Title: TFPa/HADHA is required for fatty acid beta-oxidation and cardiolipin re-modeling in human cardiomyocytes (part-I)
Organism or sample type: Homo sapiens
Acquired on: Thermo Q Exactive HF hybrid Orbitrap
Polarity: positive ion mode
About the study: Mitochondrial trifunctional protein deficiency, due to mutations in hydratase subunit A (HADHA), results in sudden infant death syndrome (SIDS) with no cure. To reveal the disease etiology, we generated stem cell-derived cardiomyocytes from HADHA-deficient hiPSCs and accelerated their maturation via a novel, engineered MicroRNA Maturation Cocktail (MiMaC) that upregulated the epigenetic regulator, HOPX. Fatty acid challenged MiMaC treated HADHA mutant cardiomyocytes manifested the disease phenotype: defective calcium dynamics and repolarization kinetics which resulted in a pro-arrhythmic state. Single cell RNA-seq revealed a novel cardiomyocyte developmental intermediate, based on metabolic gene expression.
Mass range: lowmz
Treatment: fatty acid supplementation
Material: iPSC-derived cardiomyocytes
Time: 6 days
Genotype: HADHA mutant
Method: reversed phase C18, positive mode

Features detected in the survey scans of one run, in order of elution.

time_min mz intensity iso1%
1.81 163.1327 2.8e6 -
1.86 149.0233 5.0e6 -
1.87 280.2633 1.4e8 20
1.87 559.5195 1.2e7 39
1.87 263.2368 7.8e6 19
1.88 302.2452 1.6e7 20
1.88 325.3211 1.5e7 22
2.01 149.0233 4.8e6 -
2.06 149.0233 5.1e6 -
2.06 163.1328 2.7e6 -
2.07 158.0270 6.0e6 -
2.08 524.3709 6.4e6 28
2.19 428.3732 1.2e7 28
2.26 256.2633 4.5e7 18
2.26 511.5195 6.3e6 33
2.27 149.0233 6.3e6 -
2.29 324.2167 4.4e6 -
2.39 301.1409 3.9e6 -
2.40 149.0233 6.0e6 -
2.43 163.1328 3.0e6 -
2.44 149.0233 7.0e6 -
2.45 563.5508 1.6e8 39
2.45 304.2609 3.8e7 18
2.45 327.3367 4.8e6 20
2.45 585.5326 2.9e6 45
2.46 282.2790 5.0e8 20
2.46 265.2524 4.9e6 22
2.48 149.0233 6.5e6 -
2.66 158.0270 5.9e6 -
2.66 141.0003 2.4e6 -
2.74 149.0233 6.8e6 -
2.90 149.0233 8.3e6 -
2.96 367.2816 2.7e7 21
2.96 149.0233 1.1e7 -
2.96 345.2997 3.5e6 21
2.96 163.1328 3.0e6 -
2.96 362.3263 2.6e6 21
2.99 158.0270 5.8e6 -
3.06 301.1409 7.1e6 18
3.09 567.5822 2.4e7 40
3.09 306.2766 4.7e6 22
3.09 284.2946 9.9e7 19
3.10 149.0233 1.8e7 -
3.11 381.2996 2.9e7 27
3.12 421.2920 9.9e7 25
3.12 479.2508 3.1e6 28
3.12 399.3102 4.7e6 27
3.13 416.3368 1.2e8 26
3.13 339.2892 9.2e6 23
3.13 444.3680 5.4e6 28
3.13 437.2661 2.9e6 24
3.13 819.5953 2.8e6 50
3.17 310.3103 7.7e6 22
3.19 478.3890 2.5e6 32
3.20 149.0233 2.0e7 9
3.20 301.1410 8.5e6 -
3.20 324.2168 6.6e6 17
3.20 413.2661 5.4e6 28
3.20 436.3419 5.3e6 27
3.21 163.1328 3.1e6 -
3.25 149.0233 1.5e7 -
3.25 186.0581 7.0e6 -
3.30 628.1946 2.5e6 55
3.31 149.0233 1.5e7 -
3.32 503.4567 5.8e6 34
3.32 158.0270 7.5e6 -
3.32 141.0004 2.8e6 -
3.34 902.3943 2.4e8 60
3.34 885.3678 2.0e8 57
3.34 902.8952 4.0e7 22
3.34 972.4721 1.7e7 61
3.34 986.4876 5.7e6 65
3.34 225.5943 2.5e6 17
3.35 930.4251 8.4e6 65
3.36 904.8674 2.6e6 71
3.36 907.3489 5.9e6 63
3.37 149.0233 1.4e7 -
3.41 149.0233 3.7e7 8
3.41 391.2841 1.8e8 27
3.41 413.2660 3.7e7 28
3.41 436.3418 3.5e7 28
3.41 478.3889 2.1e7 30
3.41 803.5432 1.5e7 53
3.41 492.4045 8.1e6 31
3.41 435.3216 3.0e6 38
3.41 464.3732 2.5e6 35
3.42 429.2400 2.5e6 23
3.46 338.3416 5.2e6 22
3.48 149.0233 1.5e7 -
3.55 301.1409 1.0e7 19
3.55 517.4726 3.4e6 41
3.55 163.1328 3.0e6 -
3.61 312.3259 5.8e6 22
3.64 149.0233 1.9e7 -
3.64 360.3235 2.8e6 25
3.64 338.3416 8.6e6 24
3.68 461.3625 2.9e6 34
3.73 158.0270 7.4e6 -
3.74 531.4884 3.4e6 37
3.78 163.1328 3.2e6 -
3.79 519.4883 5.1e6 36
3.84 149.0233 1.4e7 -
3.85 163.1328 2.9e6 -
3.94 149.0233 1.5e7 -
4.03 149.0233 1.5e7 -
4.06 324.2168 6.0e6 21
4.06 149.0233 1.7e7 -
4.15 149.0233 1.7e7 -
4.15 141.0003 3.0e6 -
4.18 701.5591 6.3e6 39
4.18 678.5068 5.6e6 45
4.18 869.3730 1.6e8 58
4.18 886.3992 7.3e7 58
4.18 956.4774 2.7e7 67
4.18 914.4302 2.1e7 58
4.18 891.3542 1.2e7 61
4.18 970.4929 1.2e7 63
4.18 913.4102 2.9e6 -
4.19 439.3778 3.1e6 30
4.20 474.4151 1.2e7 29
4.20 257.2109 3.7e6 19
4.21 479.3705 4.4e6 30
4.21 339.2892 3.9e6 21
4.21 790.5587 3.8e6 44
4.21 337.2735 2.8e6 25
4.23 429.3724 1.6e7 31
4.24 469.3650 3.2e6 34
4.28 876.5595 3.6e6 49
4.28 754.5380 1.2e7 49
4.28 599.5033 3.6e6 42
4.29 547.5197 2.8e6 40
4.30 149.0233 1.8e7 -
4.33 704.5226 6.3e6 41
4.34 902.5750 9.8e6 54
4.34 625.5189 8.0e6 49
4.34 689.5593 7.0e6 42
4.34 907.5304 3.7e6 49
4.34 885.5486 3.4e6 48
4.37 730.5382 3.6e7 44
4.37 279.1590 3.2e7 17
4.37 149.0233 2.5e7 -
4.37 186.0581 8.4e6 -
4.37 205.0859 5.8e6 12
4.37 830.5693 3.0e6 51
4.37 366.2637 2.5e6 28
4.38 163.1328 3.3e6 -
4.42 324.2168 7.0e6 -
4.42 301.1409 5.5e6 16
4.45 719.5699 3.5e6 45
4.46 163.1328 3.2e6 -
4.47 780.5537 4.9e7 49
4.47 802.5356 5.9e6 49
4.48 806.5692 1.7e7 -
4.50 149.0233 1.6e7 -
4.51 756.5536 1.5e7 46
4.52 149.0233 1.9e7 -
4.53 807.5726 8.7e6 29
4.53 163.1327 2.9e6 -
4.58 782.5690 2.3e7 48
4.58 149.0233 1.6e7 -
4.58 447.3830 6.5e6 34
4.60 339.2892 9.4e6 24
4.60 792.5747 5.2e6 47
4.60 775.5473 3.0e6 42
4.61 731.5409 1.7e7 -
4.62 184.0733 2.8e6 -
4.63 703.5750 6.3e8 44
4.63 756.5533 6.7e7 47
4.63 730.5377 3.8e7 -
4.63 175.8904 6.6e6 -
4.63 732.5434 4.4e6 16
4.63 175.8954 4.2e6 -
4.63 176.1410 2.9e6 -
4.64 744.5541 2.5e6 42
4.66 725.5566 1.8e7 43
4.66 750.5635 2.6e6 -
4.68 149.0233 1.4e7 -
4.68 764.5214 3.3e6 43
4.68 778.5358 2.6e6 50
4.70 158.0270 9.0e6 -
4.72 728.5198 7.3e6 43
4.72 706.5381 3.0e8 43
4.72 806.5690 2.4e7 51
4.72 764.5584 7.8e6 55
4.72 176.6311 3.2e6 -
4.73 729.5902 6.9e7 45
4.73 149.0232 1.7e7 -
4.75 776.5795 1.5e7 43
4.75 731.5966 8.2e6 -
4.75 577.5185 7.6e6 42
4.75 186.0580 7.1e6 7
4.76 369.3512 3.0e7 29
4.76 832.5845 2.7e7 54
4.76 836.5430 1.4e7 65
4.76 790.5738 1.3e7 52
4.76 854.5745 4.8e6 50
4.76 859.5300 3.3e6 52
4.76 722.5117 2.9e6 45
4.76 754.5353 5.2e6 50
4.78 324.2167 4.9e6 22
4.78 909.5458 2.7e6 52
4.78 766.5734 1.3e7 52
4.78 858.5993 3.4e6 56
4.79 732.5536 4.3e8 45
4.79 183.1349 4.4e6 11
4.79 183.1402 2.9e6 -
4.80 904.5901 6.9e7 52
4.80 627.5341 6.3e7 45
4.80 887.5638 2.5e7 54
4.80 429.3723 7.6e6 33
4.80 603.5339 4.9e6 45
4.80 880.5913 3.9e6 48
4.83 705.5901 1.8e7 46
4.83 195.8893 5.4e6 -
4.83 762.5276 4.0e6 47
4.84 782.5691 1.1e9 49
4.84 195.6387 1.1e7 13
4.84 195.6445 7.0e6 12
4.84 195.8951 3.3e6 -
4.85 783.5041 2.5e6 -
4.86 722.5116 1.8e7 45
4.86 804.5509 8.5e6 42
4.91 808.5845 5.3e8 51
4.91 577.5184 1.2e7 44
4.91 766.5581 1.1e7 42
4.91 812.5425 9.1e6 54
4.91 788.5434 6.7e6 45
4.91 202.1424 5.7e6 -
4.91 830.5659 4.5e6 35
4.91 202.1484 3.3e6 -
4.91 184.0732 3.2e6 -
4.91 202.3931 3.0e6 -
4.91 758.5691 1.1e9 47
4.91 748.5274 2.2e7 61
4.91 838.5585 1.5e7 46
4.91 189.6387 1.2e7 13
4.91 189.6442 7.1e6 -
4.91 189.8893 5.5e6 -
4.91 759.6530 3.5e6 -
4.91 189.8949 3.2e6 -
4.94 717.5900 1.1e7 48
4.94 758.5042 4.6e6 -
4.95 834.6000 2.0e7 50
4.95 780.5507 1.1e7 50
5.00 784.5848 6.9e8 48
5.00 740.5221 3.7e7 46
5.00 149.0232 1.6e7 -
5.00 806.5661 1.5e7 53
5.00 196.1426 7.5e6 12
5.00 196.1484 4.5e6 13
5.00 196.3933 3.5e6 -
5.00 163.1327 3.4e6 -
5.00 720.5534 1.3e7 43
5.05 509.5036 9.2e6 35
5.05 906.6057 3.7e6 55
5.05 629.5497 3.6e6 43
5.05 692.5584 3.5e6 46
5.07 766.5380 7.4e7 50
5.10 766.5734 1.2e8 50
5.10 746.5692 2.4e7 46
5.10 748.5270 1.3e7 48
5.10 716.5219 8.2e6 45
5.10 792.5533 6.5e6 52
5.12 814.5589 2.1e7 50
5.12 716.5587 6.5e6 45
5.12 838.5586 4.4e6 52
5.13 430.3798 2.2e7 43
5.13 149.0232 1.6e7 -
5.13 429.3723 9.7e6 -
5.13 792.5896 1.2e8 52
5.13 796.5831 6.1e6 46
5.14 742.5383 2.2e7 47
5.14 774.5430 1.1e7 51
5.16 810.6002 9.1e7 51
5.16 773.5876 3.1e6 -
5.17 149.0233 2.2e7 -
5.17 818.6053 6.6e6 59
5.17 832.5823 3.0e6 43
5.17 768.5897 1.1e8 48
5.17 790.5721 3.7e6 51
5.17 324.2167 2.9e6 22
5.18 742.5740 2.7e7 46
5.19 130.1590 2.0e7 -
5.20 186.0580 5.3e6 7
5.20 141.0003 2.9e6 -
5.22 860.6156 9.0e6 57
5.22 794.6051 9.7e7 51
5.22 629.5498 2.3e7 47
5.22 906.6057 2.0e7 56
5.22 889.5792 8.4e6 52
5.22 718.5741 7.4e6 52
5.22 772.5842 6.8e6 -
5.24 753.5875 3.5e6 41
5.24 731.6060 4.1e8 47
5.24 182.8981 4.3e6 12
5.24 182.9032 2.7e6 -
5.26 820.6204 4.7e6 54
5.27 784.5846 2.2e8 50
5.27 724.5278 1.9e8 45
5.28 744.5894 1.7e7 48
5.28 834.5996 5.5e6 44
5.31 183.6389 1.0e7 -
5.31 840.5743 8.8e6 51
5.31 183.6442 7.0e6 -
5.31 183.8896 4.7e6 -
5.31 183.8948 3.1e6 -
5.32 734.5695 1.0e9 44
5.32 756.5512 3.6e6 52
5.33 750.5426 2.4e8 46
5.33 836.6157 1.6e7 53
5.33 149.0232 1.0e7 -
5.33 768.5521 5.2e6 51
5.33 605.5497 3.8e6 41
5.33 187.6322 2.5e6 -
5.33 882.6059 2.4e6 46
5.33 770.6035 6.2e6 49
5.33 757.6213 5.0e6 38
5.34 130.1589 1.5e7 -
5.35 776.5575 1.2e7 55
5.36 782.5655 4.9e6 46
5.39 735.6081 2.6e6 -
5.40 760.5850 2.8e9 47
5.40 190.1426 2.8e7 13
5.40 190.1482 2.0e7 -
5.40 190.3932 1.4e7 -
5.40 190.3987 8.8e6 -
5.40 184.0732 5.7e6 -
5.40 700.5280 4.6e6 -
5.43 790.5583 8.8e7 48
5.43 579.5343 2.2e7 38
5.43 798.6001 4.6e6 39
5.44 768.5789 1.1e7 58
5.46 786.6006 1.0e9 49
5.46 810.6000 2.6e8 53
5.46 196.6465 1.1e7 13
5.46 742.5379 8.5e6 45
5.46 196.6523 6.7e6 -
5.46 726.5430 6.1e6 -
5.46 770.6046 5.8e6 47
5.46 196.8972 5.1e6 -
5.46 196.9030 3.1e6 -
5.46 793.5618 2.9e6 -
5.46 202.6463 2.8e6 -
5.46 787.6697 2.4e6 -
5.48 836.6156 3.2e7 53
5.48 733.6217 5.1e6 46
5.48 738.5430 4.4e6 38
5.48 692.5218 2.7e6 39
5.49 538.5190 8.8e6 38
5.49 795.5705 3.4e6 28
5.49 520.5085 2.9e6 30
5.52 149.0233 1.4e7 -
5.52 748.5848 6.8e6 43
5.52 768.5527 3.0e7 44
5.52 490.4250 1.8e7 34
5.52 768.5897 1.7e7 55
5.52 808.5824 6.7e6 45
5.52 794.5676 5.5e6 -
5.52 473.3985 3.1e6 39
5.55 726.5429 6.8e6 47
5.56 718.5380 4.1e7 46
5.57 816.5745 2.8e6 -
5.59 794.6048 1.7e7 50
5.59 745.6216 2.6e6 43
5.60 718.5738 6.1e7 44
5.60 738.5431 4.4e6 49
5.60 820.6205 4.2e6 57
5.61 158.0269 9.1e6 5
5.62 149.0232 1.9e7 -
5.63 768.5535 1.6e8 48
5.63 744.5539 5.7e7 48
5.63 748.5846 6.6e6 46
5.64 794.5680 1.2e7 48
5.64 862.6316 3.5e6 53
5.64 149.0233 1.9e7 -
5.67 744.5896 1.1e8 47
5.67 796.6196 1.7e7 50
5.68 720.5901 8.3e7 45
5.68 822.6356 3.5e6 52
5.68 766.5718 2.7e6 43
5.72 812.6161 2.4e8 53
5.72 537.5351 7.6e7 39
5.72 752.5582 7.4e7 49
5.72 770.6052 5.3e7 48
5.72 794.6055 3.8e7 52
5.72 726.5431 3.6e7 -
5.72 774.6001 3.2e7 46
5.72 624.6398 1.5e7 46
5.72 776.5580 9.0e6 47
5.72 820.6207 6.2e6 46
5.72 638.6554 5.7e6 48
5.72 728.5497 4.1e6 -
5.72 582.5934 3.6e6 41
5.72 834.5978 3.6e6 53
5.72 532.4392 3.4e6 29
5.74 746.6058 2.0e8 47
5.74 842.5901 1.7e7 47
5.74 727.5465 1.6e7 -
5.74 800.6156 2.9e6 41
5.76 853.3775 3.9e6 61
